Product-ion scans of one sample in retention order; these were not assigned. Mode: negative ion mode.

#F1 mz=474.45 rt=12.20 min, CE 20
(322.99 2%) / (350.96 2%) / (354.92 3%) / (374.92 2%) / (390.95 2%) / (394.90 3%) / (414.94 3%) / (434.93 3%) / (454.91 4%) / (474.19 100%)

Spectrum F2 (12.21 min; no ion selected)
(427.00 5%) / (447.00 9%) / (528.00 7%) / (538.00 4%) / (582.14 5%) / (775.50 11%) / (790.99 100%) / (801.20 8%) / (820.75 4%)

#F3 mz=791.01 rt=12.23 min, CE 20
(283.22 84%) / (362.88 36%) / (480.25 36%) / (481.12 48%) / (566.86 36%) / (624.85 55%) / (730.90 100%) / (746.62 55%) / (751.20 55%) / (790.99 57%)

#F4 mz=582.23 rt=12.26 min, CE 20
(255.18 7%) / (263.22 6%) / (350.05 6%) / (504.40 11%) / (506.40 22%) / (521.96 8%) / (536.41 100%) / (541.98 6%) / (561.93 7%) / (581.93 17%)

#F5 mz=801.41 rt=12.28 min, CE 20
(265.11 54%) / (309.24 14%) / (310.26 12%) / (404.23 15%) / (404.91 11%) / (468.98 9%) / (490.16 14%) / (576.86 11%) / (755.37 14%) / (801.41 100%)

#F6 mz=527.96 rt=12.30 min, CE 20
(403.95 31%) / (419.95 32%) / (423.94 31%) / (447.94 47%) / (467.91 44%) / (482.35 51%) / (487.90 34%) / (507.96 63%) / (527.91 100%) / (528.23 49%)

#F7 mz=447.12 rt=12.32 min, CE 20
(302.97 43%) / (316.99 65%) / (323.01 52%) / (346.98 47%) / (359.03 85%) / (386.94 72%) / (401.05 39%) / (406.93 51%) / (426.93 61%) / (446.93 100%)

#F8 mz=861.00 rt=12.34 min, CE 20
(448.93 21%) / (500.94 20%) / (516.89 26%) / (636.86 21%) / (656.91 26%) / (680.88 19%) / (740.83 23%) / (780.91 22%) / (800.84 23%) / (860.79 100%)

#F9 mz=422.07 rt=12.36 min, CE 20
(228.01 12%) / (316.02 11%) / (318.02 37%) / (321.97 32%) / (337.97 16%) / (341.95 42%) / (361.98 37%) / (381.99 31%) / (401.93 52%) / (421.94 100%)

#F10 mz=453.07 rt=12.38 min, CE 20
(329.01 10%) / (369.03 8%) / (372.98 16%) / (387.21 19%) / (392.90 26%) / (407.23 100%) / (412.90 17%) / (432.91 14%) / (452.95 54%) / (453.33 14%)

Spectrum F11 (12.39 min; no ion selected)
(583.00 9%) / (611.10 14%) / (638.00 6%) / (693.27 7%) / (702.00 5%) / (716.89 21%) / (744.24 27%) / (766.96 100%) / (775.09 5%) / (792.52 42%)

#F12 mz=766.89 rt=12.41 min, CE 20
(259.22 3%) / (283.25 20%) / (303.20 100%) / (304.18 9%) / (305.27 5%) / (331.25 5%) / (462.86 5%) / (478.24 3%) / (480.24 22%) / (766.79 6%)

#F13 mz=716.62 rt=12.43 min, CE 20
(253.26 11%) / (255.22 86%) / (255.67 4%) / (281.20 100%) / (452.19 20%) / (478.14 3%) / (571.05 5%) / (636.77 10%) / (716.38 56%) / (716.83 4%)

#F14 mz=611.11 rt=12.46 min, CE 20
(304.97 56%) / (347.01 54%) / (365.00 66%) / (367.02 78%) / (387.00 72%) / (462.92 80%) / (470.95 88%) / (530.88 56%) / (565.42 100%) / (590.80 54%)

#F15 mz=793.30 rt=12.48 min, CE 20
(284.26 4%) / (329.26 8%) / (330.29 11%) / (331.25 5%) / (332.27 6%) / (447.22 9%) / (465.16 100%) / (465.73 5%) / (481.33 5%) / (793.42 12%)

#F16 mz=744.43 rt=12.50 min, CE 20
(281.20 100%) / (282.22 33%) / (283.26 23%) / (307.25 5%) / (309.35 4%) / (444.04 5%) / (478.24 4%) / (479.20 9%) / (480.20 34%) / (744.38 52%)

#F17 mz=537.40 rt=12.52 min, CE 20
(255.30 23%) / (271.20 11%) / (302.97 10%) / (342.95 22%) / (372.95 10%) / (412.94 11%) / (420.95 11%) / (493.48 21%) / (496.94 11%) / (537.43 100%)

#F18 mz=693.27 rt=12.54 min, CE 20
(309.01 10%) / (365.30 10%) / (367.30 17%) / (368.38 11%) / (406.27 10%) / (512.90 10%) / (564.97 9%) / (617.50 31%) / (647.48 100%) / (652.86 12%)

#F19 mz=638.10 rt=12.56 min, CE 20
(325.34 30%) / (326.33 19%) / (409.91 19%) / (489.93 16%) / (497.94 16%) / (577.86 16%) / (592.46 100%) / (597.93 17%) / (617.90 29%) / (637.91 43%)

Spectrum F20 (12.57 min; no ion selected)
(426.90 27%) / (657.25 11%) / (673.00 12%) / (717.34 50%) / (729.42 32%) / (744.87 100%) / (767.01 82%) / (791.14 18%) / (795.67 20%) / (832.00 8%)

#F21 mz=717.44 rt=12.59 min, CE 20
(255.23 39%) / (256.21 16%) / (281.24 60%) / (282.22 45%) / (284.30 17%) / (426.89 7%) / (453.15 8%) / (479.20 8%) / (717.35 100%) / (717.56 14%)

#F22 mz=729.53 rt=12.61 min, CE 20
(281.21 71%) / (282.19 83%) / (403.20 31%) / (447.20 24%) / (457.89 25%) / (464.19 47%) / (464.38 17%) / (465.21 56%) / (669.95 25%) / (729.49 100%)

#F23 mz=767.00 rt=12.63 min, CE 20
(283.24 23%) / (303.23 100%) / (304.23 36%) / (458.89 25%) / (480.20 22%) / (481.20 20%) / (502.92 22%) / (542.94 33%) / (600.85 21%) / (766.87 32%)

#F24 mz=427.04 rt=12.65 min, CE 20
(282.95 14%) / (301.01 17%) / (318.96 17%) / (323.02 15%) / (326.98 13%) / (346.96 32%) / (366.95 30%) / (386.94 49%) / (406.95 35%) / (426.93 100%)

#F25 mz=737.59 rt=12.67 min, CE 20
(443.09 45%) / (449.98 37%) / (533.90 35%) / (571.75 47%) / (617.87 51%) / (657.97 55%) / (687.39 37%) / (697.95 71%) / (737.55 39%) / (737.82 100%)

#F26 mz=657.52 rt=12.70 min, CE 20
(432.88 22%) / (556.97 27%) / (557.90 29%) / (577.90 24%) / (597.88 33%) / (617.99 25%) / (637.85 39%) / (657.19 23%) / (657.40 29%) / (657.88 100%)

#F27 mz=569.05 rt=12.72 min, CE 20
(364.93 55%) / (380.95 31%) / (404.91 30%) / (420.94 28%) / (424.99 32%) / (448.92 31%) / (468.95 36%) / (508.86 34%) / (548.91 42%) / (568.87 100%)

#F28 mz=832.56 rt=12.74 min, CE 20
(468.88 2%) / (507.42 100%) / (508.17 2%) / (832.30 12%)

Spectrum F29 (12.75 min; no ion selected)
(406.60 3%) / (446.17 3%) / (587.00 2%) / (718.28 12%) / (729.36 7%) / (745.07 100%) / (760.50 3%) / (767.55 11%) / (791.14 11%) / (817.12 5%)

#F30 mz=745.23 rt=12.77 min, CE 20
(281.22 100%) / (282.24 47%) / (283.21 33%) / (299.01 13%) / (303.01 11%) / (426.91 9%) / (480.14 19%) / (481.24 18%) / (500.80 11%) / (745.38 43%)

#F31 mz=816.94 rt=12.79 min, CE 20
(317.95 40%) / (390.87 33%) / (463.05 40%) / (572.87 35%) / (592.93 42%) / (630.97 42%) / (696.90 48%) / (717.04 44%) / (796.83 100%) / (816.86 46%)

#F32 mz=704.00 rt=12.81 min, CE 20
(326.04 30%) / (431.92 43%) / (439.86 29%) / (479.89 28%) / (583.89 34%) / (623.88 46%) / (639.96 29%) / (643.92 56%) / (663.84 29%) / (703.82 100%)

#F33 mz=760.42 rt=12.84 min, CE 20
(382.85 42%) / (390.89 39%) / (436.17 56%) / (437.20 62%) / (574.94 58%) / (596.83 44%) / (700.33 52%) / (700.95 56%) / (702.40 59%) / (760.30 100%)

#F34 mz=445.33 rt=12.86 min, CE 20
(301.00 36%) / (318.93 20%) / (321.00 22%) / (340.99 22%) / (344.97 21%) / (365.01 39%) / (384.95 63%) / (404.96 62%) / (424.93 42%) / (444.95 100%)

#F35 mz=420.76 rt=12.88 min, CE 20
(313.01 14%) / (314.97 12%) / (316.96 18%) / (321.00 28%) / (333.01 13%) / (340.97 43%) / (360.95 44%) / (380.93 35%) / (400.93 46%) / (420.91 100%)

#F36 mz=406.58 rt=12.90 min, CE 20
(300.97 15%) / (302.92 15%) / (306.94 12%) / (318.98 23%) / (320.96 11%) / (326.96 12%) / (346.95 31%) / (366.95 44%) / (386.94 43%) / (406.94 100%)

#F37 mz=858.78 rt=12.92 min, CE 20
(400.95 40%) / (451.04 36%) / (523.00 39%) / (594.92 36%) / (614.87 35%) / (672.87 49%) / (674.83 58%) / (798.47 100%) / (839.00 50%) / (858.77 81%)

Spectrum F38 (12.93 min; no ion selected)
(407.31 8%) / (703.09 11%) / (718.00 8%) / (723.24 4%) / (744.88 100%) / (767.18 8%) / (795.06 18%) / (812.40 4%)

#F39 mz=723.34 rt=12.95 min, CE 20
(414.98 83%) / (418.97 81%) / (438.92 73%) / (478.92 72%) / (536.97 83%) / (602.84 83%) / (642.93 99%) / (662.88 93%) / (682.95 100%) / (702.82 96%)

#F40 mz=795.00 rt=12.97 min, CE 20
(281.16 40%) / (331.24 100%) / (339.96 33%) / (432.97 28%) / (437.05 32%) / (570.91 45%) / (634.95 35%) / (654.84 30%) / (727.38 33%) / (794.83 58%)

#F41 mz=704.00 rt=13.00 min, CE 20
(404.12 28%) / (466.19 32%) / (559.89 39%) / (563.92 23%) / (603.88 55%) / (623.95 27%) / (663.84 30%) / (683.87 24%) / (703.86 100%) / (704.16 30%)

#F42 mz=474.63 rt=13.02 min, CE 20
(311.02 14%) / (330.95 17%) / (350.99 19%) / (354.96 16%) / (374.97 16%) / (394.92 24%) / (414.92 27%) / (434.92 38%) / (454.92 37%) / (474.92 100%)

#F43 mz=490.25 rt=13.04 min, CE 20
(325.99 19%) / (345.92 22%) / (360.14 14%) / (369.95 14%) / (389.93 16%) / (410.00 16%) / (429.94 44%) / (449.90 35%) / (469.96 31%) / (489.97 100%)

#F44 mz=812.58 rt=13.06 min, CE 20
(281.22 73%) / (303.21 87%) / (365.36 17%) / (466.26 37%) / (480.24 60%) / (508.95 17%) / (655.96 15%) / (713.06 25%) / (744.40 100%) / (752.43 20%)

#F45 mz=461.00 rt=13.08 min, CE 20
(315.02 15%) / (316.96 33%) / (336.96 21%) / (352.97 11%) / (360.98 13%) / (380.95 28%) / (400.93 42%) / (420.87 32%) / (440.91 35%) / (460.91 100%)

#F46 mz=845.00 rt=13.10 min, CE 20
(341.02 73%) / (486.89 65%) / (584.90 75%) / (620.88 80%) / (640.95 83%) / (678.88 75%) / (724.80 67%) / (744.88 73%) / (764.89 100%) / (844.81 80%)

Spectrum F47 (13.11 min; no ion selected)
(406.00 17%) / (703.12 8%) / (717.29 34%) / (744.91 100%) / (767.07 31%) / (773.24 9%) / (790.89 20%) / (797.60 8%) / (807.22 8%) / (854.52 13%)

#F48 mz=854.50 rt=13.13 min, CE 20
(259.26 2%) / (283.25 4%) / (303.22 100%) / (305.28 12%) / (331.24 16%) / (331.45 3%) / (480.35 2%) / (506.20 2%) / (508.22 20%) / (794.40 32%)

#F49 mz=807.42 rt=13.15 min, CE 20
(255.20 15%) / (256.20 18%) / (257.25 14%) / (281.22 9%) / (282.25 11%) / (283.23 13%) / (483.20 13%) / (501.75 10%) / (556.00 8%) / (747.42 100%)

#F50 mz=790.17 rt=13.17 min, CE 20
(241.15 81%) / (253.27 27%) / (255.20 50%) / (281.24 44%) / (417.05 52%) / (480.21 92%) / (605.88 31%) / (710.05 38%) / (730.41 100%) / (789.94 62%)

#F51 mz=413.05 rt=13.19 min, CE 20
(112.99 13%) / (249.01 10%) / (305.01 12%) / (306.98 11%) / (312.97 20%) / (332.96 21%) / (352.99 51%) / (372.93 39%) / (392.94 44%) / (412.91 100%)

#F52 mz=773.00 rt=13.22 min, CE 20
(528.87 46%) / (542.96 39%) / (548.86 72%) / (568.91 44%) / (588.89 80%) / (592.90 52%) / (712.91 47%) / (732.87 51%) / (752.87 49%) / (772.88 100%)

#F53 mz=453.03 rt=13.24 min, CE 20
(308.98 17%) / (328.97 30%) / (348.96 17%) / (352.95 24%) / (372.97 19%) / (392.95 39%) / (407.21 100%) / (412.91 30%) / (432.92 33%) / (452.91 92%)

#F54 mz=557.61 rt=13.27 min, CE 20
(372.93 16%) / (373.94 17%) / (394.01 21%) / (413.95 16%) / (457.91 22%) / (477.90 29%) / (497.91 30%) / (517.89 32%) / (537.90 36%) / (557.91 100%)

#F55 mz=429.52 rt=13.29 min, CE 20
(267.04 33%) / (311.10 30%) / (313.95 30%) / (323.00 53%) / (330.03 48%) / (349.95 37%) / (369.93 67%) / (389.94 64%) / (409.90 100%) / (429.20 43%)

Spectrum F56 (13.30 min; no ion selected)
(425.86 14%) / (440.75 10%) / (510.00 21%) / (592.80 23%) / (703.71 4%) / (718.50 10%) / (744.93 100%) / (766.64 23%) / (778.25 29%) / (807.10 52%)

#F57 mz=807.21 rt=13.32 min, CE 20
(281.22 19%) / (282.20 21%) / (481.26 14%) / (482.93 15%) / (508.28 15%) / (514.91 18%) / (518.95 27%) / (622.96 15%) / (747.41 100%) / (806.93 16%)

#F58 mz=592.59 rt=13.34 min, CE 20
(300.95 33%) / (368.97 37%) / (408.90 56%) / (410.90 31%) / (428.95 39%) / (492.86 33%) / (512.91 32%) / (552.86 46%) / (572.84 32%) / (592.90 100%)

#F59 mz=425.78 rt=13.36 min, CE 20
(297.99 14%) / (302.09 11%) / (305.99 12%) / (322.00 14%) / (325.99 11%) / (345.99 28%) / (365.93 39%) / (385.97 34%) / (405.93 48%) / (425.94 100%)

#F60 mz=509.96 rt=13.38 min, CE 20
(335.93 13%) / (345.99 12%) / (384.03 21%) / (385.95 15%) / (403.92 18%) / (429.86 23%) / (450.03 33%) / (469.92 47%) / (489.97 29%) / (509.95 100%)

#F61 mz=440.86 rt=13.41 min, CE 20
(260.99 25%) / (297.04 9%) / (314.95 10%) / (316.97 52%) / (340.95 15%) / (360.98 17%) / (380.95 34%) / (400.95 37%) / (420.92 31%) / (440.93 100%)

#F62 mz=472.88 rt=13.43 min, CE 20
(328.97 14%) / (346.97 5%) / (349.00 9%) / (368.95 4%) / (372.94 5%) / (392.93 8%) / (412.97 7%) / (432.91 6%) / (452.91 9%) / (473.19 100%)

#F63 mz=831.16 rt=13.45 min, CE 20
(281.25 39%) / (282.24 26%) / (307.23 34%) / (506.21 46%) / (507.20 42%) / (562.85 8%) / (604.86 8%) / (667.10 9%) / (770.85 13%) / (771.41 100%)

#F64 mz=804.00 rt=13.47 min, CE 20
(255.20 57%) / (255.62 2%) / (281.23 34%) / (480.20 34%) / (506.22 27%) / (744.39 100%) / (745.07 6%)

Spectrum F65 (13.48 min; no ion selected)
(407.17 73%) / (417.73 60%) / (483.00 40%) / (495.75 80%) / (744.47 100%) / (766.50 17%) / (771.00 20%) / (791.09 87%) / (806.60 40%)

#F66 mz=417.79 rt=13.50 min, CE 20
(163.20 24%) / (208.96 24%) / (313.99 88%) / (337.98 6%) / (357.98 44%) / (397.94 50%) / (417.89 100%)

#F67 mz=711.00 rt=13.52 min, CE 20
(306.90 43%) / (441.00 54%) / (466.89 47%) / (486.91 68%) / (526.90 44%) / (566.86 64%) / (650.87 50%) / (670.91 46%) / (690.85 49%) / (710.85 100%)

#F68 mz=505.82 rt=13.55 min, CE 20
(341.99 27%) / (361.99 18%) / (381.96 14%) / (385.93 14%) / (405.93 14%) / (425.95 24%) / (445.94 26%) / (465.92 29%) / (485.92 30%) / (505.95 100%)

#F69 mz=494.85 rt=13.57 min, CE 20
(329.08 18%) / (330.98 18%) / (350.95 24%) / (370.94 19%) / (394.95 22%) / (414.91 32%) / (434.93 40%) / (454.90 33%) / (474.91 37%) / (494.90 100%)

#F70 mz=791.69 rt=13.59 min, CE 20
(281.21 56%) / (492.27 58%) / (493.29 79%) / (651.89 60%) / (711.96 54%) / (731.46 100%) / (745.61 53%) / (751.93 70%) / (791.51 83%) / (791.94 96%)

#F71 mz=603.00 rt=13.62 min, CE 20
(398.96 21%) / (418.93 18%) / (438.94 20%) / (482.93 22%) / (502.91 33%) / (522.91 26%) / (542.90 37%) / (562.91 33%) / (582.91 39%) / (602.88 100%)

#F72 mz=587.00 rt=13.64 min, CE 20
(402.91 50%) / (422.92 46%) / (442.91 21%) / (466.88 27%) / (486.90 32%) / (506.87 28%) / (526.88 48%) / (546.90 32%) / (566.90 42%) / (586.91 100%)

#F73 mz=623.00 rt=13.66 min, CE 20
(398.95 48%) / (414.92 25%) / (438.91 34%) / (482.94 31%) / (522.86 27%) / (542.85 27%) / (562.85 30%) / (582.89 44%) / (602.85 50%) / (622.93 100%)

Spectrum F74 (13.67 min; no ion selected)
(434.27 100%) / (449.00 22%) / (479.00 50%) / (716.88 11%) / (746.00 39%) / (767.76 46%) / (806.67 44%) / (832.33 26%) / (850.43 19%) / (915.25 15%)

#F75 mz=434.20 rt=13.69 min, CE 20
(162.03 10%) / (305.99 8%) / (308.07 9%) / (333.93 21%) / (353.94 16%) / (373.97 28%) / (393.92 36%) / (406.28 17%) / (413.92 31%) / (433.96 100%)

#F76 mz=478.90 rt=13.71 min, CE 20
(315.01 16%) / (335.00 28%) / (358.97 36%) / (378.95 18%) / (398.91 25%) / (405.21 21%) / (418.94 54%) / (438.88 45%) / (458.90 33%) / (478.92 100%)

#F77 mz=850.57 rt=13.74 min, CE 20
(255.25 14%) / (281.28 17%) / (366.97 5%) / (452.80 6%) / (480.22 14%) / (506.25 16%) / (626.23 4%) / (744.40 100%) / (744.90 7%) / (830.87 10%)

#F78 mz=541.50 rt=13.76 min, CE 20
(336.98 31%) / (357.95 36%) / (378.00 28%) / (441.95 33%) / (461.88 30%) / (473.20 93%) / (495.36 100%) / (500.97 34%) / (521.93 60%) / (541.36 51%)

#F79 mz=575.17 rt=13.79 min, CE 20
(368.95 25%) / (388.96 23%) / (390.92 43%) / (428.96 23%) / (434.89 22%) / (454.94 24%) / (494.89 30%) / (514.90 35%) / (534.83 36%) / (574.90 100%)

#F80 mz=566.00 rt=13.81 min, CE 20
(381.93 30%) / (401.94 24%) / (421.95 22%) / (445.90 27%) / (465.94 25%) / (485.91 28%) / (505.95 25%) / (525.90 21%) / (545.92 34%) / (565.92 100%)

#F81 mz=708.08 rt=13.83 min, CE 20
(394.06 31%) / (423.94 28%) / (547.88 34%) / (567.89 34%) / (607.88 41%) / (627.93 56%) / (647.94 51%) / (667.90 49%) / (687.89 64%) / (707.90 100%)

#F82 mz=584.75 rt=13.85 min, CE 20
(380.92 27%) / (420.88 34%) / (438.95 27%) / (464.92 39%) / (484.97 28%) / (504.91 38%) / (524.95 47%) / (544.89 48%) / (564.86 36%) / (584.88 100%)

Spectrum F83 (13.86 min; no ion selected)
(409.40 55%) / (416.50 18%) / (431.40 27%) / (496.29 14%) / (745.00 55%) / (807.40 100%) / (833.00 91%) / (864.20 18%)

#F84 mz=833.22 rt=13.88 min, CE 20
(281.20 25%) / (282.30 16%) / (300.93 8%) / (309.26 49%) / (310.26 49%) / (508.24 17%) / (509.29 21%) / (772.45 10%) / (773.40 100%) / (832.89 10%)

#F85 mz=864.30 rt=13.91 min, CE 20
(279.33 14%) / (369.93 100%) / (478.97 100%) / (735.82 43%) / (799.80 29%) / (843.72 93%) / (864.14 64%) / (864.42 43%)

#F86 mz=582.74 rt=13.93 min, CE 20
(358.97 37%) / (398.93 40%) / (418.90 48%) / (438.99 26%) / (482.95 34%) / (502.90 30%) / (522.88 46%) / (542.91 42%) / (562.90 46%) / (582.89 100%)

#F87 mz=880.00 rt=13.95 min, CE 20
(309.20 61%) / (331.32 73%) / (473.85 82%) / (547.87 64%) / (555.89 75%) / (679.90 66%) / (773.44 100%) / (774.47 66%) / (820.33 70%) / (879.96 75%)

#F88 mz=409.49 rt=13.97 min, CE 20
(302.91 5%) / (306.02 7%) / (329.01 7%) / (330.00 10%) / (348.98 7%) / (349.98 10%) / (369.95 14%) / (389.21 9%) / (389.97 14%) / (409.23 100%)

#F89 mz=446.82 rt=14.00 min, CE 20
(303.00 23%) / (322.98 31%) / (346.99 29%) / (359.07 24%) / (366.98 22%) / (386.94 20%) / (401.04 20%) / (406.97 30%) / (426.92 36%) / (446.91 100%)

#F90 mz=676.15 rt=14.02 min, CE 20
(407.99 26%) / (471.96 27%) / (487.97 25%) / (492.02 28%) / (531.95 28%) / (575.81 29%) / (595.86 37%) / (635.89 23%) / (655.89 26%) / (675.92 100%)

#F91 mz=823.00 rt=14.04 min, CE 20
(397.08 45%) / (430.89 43%) / (434.82 41%) / (618.92 59%) / (656.92 39%) / (702.96 41%) / (762.91 60%) / (782.83 39%) / (802.80 52%) / (822.87 100%)

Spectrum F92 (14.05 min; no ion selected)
(447.16 39%) / (453.13 25%) / (559.07 49%) / (748.36 9%) / (772.00 7%) / (807.25 18%) / (833.39 100%)

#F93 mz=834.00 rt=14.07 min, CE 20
(281.29 39%) / (282.24 26%) / (283.26 35%) / (309.27 85%) / (310.28 38%) / (508.18 25%) / (509.26 33%) / (773.40 100%) / (774.39 51%) / (787.62 26%)

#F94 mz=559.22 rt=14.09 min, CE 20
(335.00 33%) / (345.01 32%) / (374.93 48%) / (390.93 31%) / (394.91 32%) / (438.98 37%) / (458.92 55%) / (498.89 70%) / (538.90 45%) / (558.90 100%)

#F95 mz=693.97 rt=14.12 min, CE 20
(413.91 26%) / (469.94 29%) / (509.90 35%) / (569.91 40%) / (593.87 33%) / (613.85 29%) / (633.92 37%) / (653.91 29%) / (673.89 38%) / (693.86 100%)

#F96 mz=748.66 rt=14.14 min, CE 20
(255.29 50%) / (303.17 50%) / (374.94 49%) / (380.93 58%) / (394.97 54%) / (504.85 51%) / (688.46 82%) / (708.87 93%) / (728.90 88%) / (748.91 100%)

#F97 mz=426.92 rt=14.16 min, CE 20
(282.99 11%) / (302.98 14%) / (323.00 14%) / (326.95 10%) / (338.93 11%) / (346.95 25%) / (366.96 34%) / (386.94 35%) / (406.93 41%) / (426.91 100%)

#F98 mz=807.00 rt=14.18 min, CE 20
(255.23 100%) / (256.26 32%) / (283.21 55%) / (508.25 79%) / (509.21 27%) / (562.91 20%) / (746.39 83%) / (747.38 84%) / (766.91 41%) / (806.80 44%)

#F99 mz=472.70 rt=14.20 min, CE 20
(317.01 24%) / (328.97 100%) / (348.97 53%) / (352.93 30%) / (384.88 27%) / (392.95 69%) / (412.89 59%) / (432.86 31%) / (452.95 55%) / (472.91 89%)

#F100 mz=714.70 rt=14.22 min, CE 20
(470.93 42%) / (510.91 30%) / (530.93 32%) / (554.86 22%) / (569.00 27%) / (614.88 21%) / (634.81 35%) / (654.85 49%) / (694.87 44%) / (714.85 100%)

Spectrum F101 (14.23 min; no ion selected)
(406.29 8%) / (411.75 28%) / (427.20 11%) / (445.38 28%) / (584.29 8%) / (744.45 100%) / (806.54 56%) / (834.40 44%)

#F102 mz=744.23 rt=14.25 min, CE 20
(255.26 89%) / (281.22 100%) / (283.21 46%) / (480.20 23%) / (499.96 12%) / (539.99 12%) / (663.85 11%) / (685.94 11%) / (723.83 14%) / (744.36 57%)

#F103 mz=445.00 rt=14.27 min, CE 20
(319.00 24%) / (321.03 35%) / (324.95 40%) / (340.96 20%) / (344.99 16%) / (364.95 19%) / (384.91 36%) / (404.91 50%) / (424.90 41%) / (444.93 100%)

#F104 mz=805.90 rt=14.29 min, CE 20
(255.20 83%) / (256.24 31%) / (281.22 46%) / (282.26 25%) / (480.25 36%) / (507.19 25%) / (508.21 27%) / (745.41 100%) / (746.38 28%) / (746.55 24%)

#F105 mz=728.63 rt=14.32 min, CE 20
(281.28 91%) / (430.92 44%) / (446.25 47%) / (458.95 49%) / (464.24 100%) / (464.88 38%) / (505.45 47%) / (524.81 38%) / (608.88 51%) / (623.00 67%)

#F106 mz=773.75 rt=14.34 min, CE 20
(281.20 68%) / (282.26 64%) / (309.28 84%) / (310.33 43%) / (613.94 34%) / (693.90 45%) / (713.89 36%) / (753.92 40%) / (773.47 100%) / (773.83 89%)

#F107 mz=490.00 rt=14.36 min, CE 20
(318.03 14%) / (364.00 13%) / (365.96 12%) / (369.96 16%) / (389.90 14%) / (405.90 16%) / (409.90 18%) / (449.89 30%) / (469.96 47%) / (489.93 100%)

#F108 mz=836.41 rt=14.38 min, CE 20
(255.18 23%) / (311.40 24%) / (466.17 20%) / (492.27 68%) / (493.00 18%) / (518.84 30%) / (592.89 18%) / (730.44 100%) / (776.85 18%) / (836.81 48%)

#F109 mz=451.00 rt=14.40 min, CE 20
(306.96 52%) / (326.97 23%) / (344.97 20%) / (350.95 28%) / (370.94 26%) / (390.94 38%) / (405.24 26%) / (410.89 43%) / (430.90 33%) / (450.91 100%)

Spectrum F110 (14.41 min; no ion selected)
(420.00 30%) / (450.00 27%) / (492.00 11%) / (585.40 16%) / (746.64 14%) / (768.29 8%) / (773.40 19%) / (807.73 86%) / (833.46 100%)

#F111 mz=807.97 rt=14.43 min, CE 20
(255.26 100%) / (256.17 33%) / (284.27 11%) / (455.95 13%) / (508.29 16%) / (509.23 56%) / (707.83 12%) / (747.42 89%) / (748.35 30%) / (787.89 14%)

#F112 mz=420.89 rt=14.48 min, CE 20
(301.00 14%) / (314.97 14%) / (317.01 19%) / (320.96 22%) / (332.99 15%) / (340.95 35%) / (360.95 33%) / (380.95 37%) / (400.94 54%) / (420.91 100%)

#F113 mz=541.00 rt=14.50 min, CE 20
(337.00 30%) / (356.99 30%) / (394.93 21%) / (396.99 23%) / (440.92 21%) / (460.91 31%) / (480.96 42%) / (500.92 38%) / (520.97 51%) / (540.92 100%)

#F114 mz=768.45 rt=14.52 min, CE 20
(255.18 100%) / (303.23 27%) / (305.33 48%) / (364.98 40%) / (438.98 26%) / (488.93 22%) / (624.88 25%) / (708.81 22%) / (748.84 24%) / (768.82 47%)

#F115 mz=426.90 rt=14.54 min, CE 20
(283.03 12%) / (300.96 14%) / (302.99 21%) / (340.96 14%) / (346.93 29%) / (359.01 12%) / (366.97 45%) / (386.94 46%) / (406.94 57%) / (426.94 100%)

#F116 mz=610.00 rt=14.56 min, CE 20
(366.03 22%) / (422.85 25%) / (449.90 22%) / (469.89 25%) / (509.89 27%) / (549.90 22%) / (563.46 22%) / (569.86 19%) / (589.94 50%) / (609.90 100%)

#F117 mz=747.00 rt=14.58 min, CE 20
(324.94 40%) / (336.95 36%) / (462.96 41%) / (502.89 38%) / (522.92 39%) / (626.88 34%) / (666.88 36%) / (706.86 54%) / (726.89 55%) / (746.83 100%)

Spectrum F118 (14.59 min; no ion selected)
(400.71 8%) / (545.00 52%) / (744.00 30%) / (774.50 5%) / (806.88 100%) / (833.00 52%)

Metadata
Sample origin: Mus musculus
MS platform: ABI Sciex 5500 QTrap
Run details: method: precursor scan 283, negative mode, C18; material: embryonic eye lens; time: embryonic day 18.5; genotype: wild type; chromatography: Reversed phase; Thermo Accucore C18 (100 x 4.6mm, 2um); sample source: Eye lens tissue
Dataset: Deficiency in glutathione peroxidase 4 (GPX4) results in abnormal lens development and newborn cataract
